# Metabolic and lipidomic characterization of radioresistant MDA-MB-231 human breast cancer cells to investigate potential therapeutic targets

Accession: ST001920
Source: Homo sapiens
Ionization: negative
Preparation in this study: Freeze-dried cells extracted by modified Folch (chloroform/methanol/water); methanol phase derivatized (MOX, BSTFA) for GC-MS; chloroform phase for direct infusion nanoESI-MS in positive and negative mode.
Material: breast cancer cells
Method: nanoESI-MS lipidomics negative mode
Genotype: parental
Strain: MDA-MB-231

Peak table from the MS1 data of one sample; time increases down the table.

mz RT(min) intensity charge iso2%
789.3 1.64 5.4e3 1 -
606.9 1.64 4.6e3 - -
588.1 1.64 4.4e3 - -
589.3 1.64 3.6e3 - -
1040.8 1.64 3.0e3 - -
579.2 1.64 2.9e3 - -
626.3 1.64 2.8e3 - -
507.1 1.64 2.3e3 - -
637.5 1.64 2.1e3 - -
560.3 1.64 5.4e3 - -
592.1 1.64 4.8e3 - -
809.6 1.64 3.5e3 - -
552.2 1.64 3.4e3 - -
597.2 1.64 3.2e3 - -
598.4 1.64 3.0e3 - -
792.5 1.64 2.9e3 1 -
633.3 1.64 2.7e3 - -
783.5 1.64 2.6e3 - -
831.7 1.64 2.3e3 - -
626.0 1.64 2.1e3 - -
835.6 1.64 4.5e3 1 -
593.1 1.64 3.5e3 - -
618.2 1.64 3.3e3 - -
834.7 1.64 2.8e3 - -
598.1 1.64 2.6e3 - -
625.1 1.64 2.1e3 - -
783.9 1.65 4.1e3 - -
600.5 1.65 2.8e3 - -
597.6 1.65 2.7e3 - -
1042.6 1.65 2.6e3 - -
639.2 1.65 2.5e3 - -
581.7 1.65 2.5e3 - -
634.8 1.65 2.5e3 - -
831.2 1.65 2.2e3 - -
612.2 1.65 5.1e3 - -
718.6 1.65 4.5e3 1 -
558.5 1.65 4.3e3 - -
550.1 1.65 3.7e3 - -
776.5 1.65 2.8e3 - -
722.6 1.65 2.6e3 - -
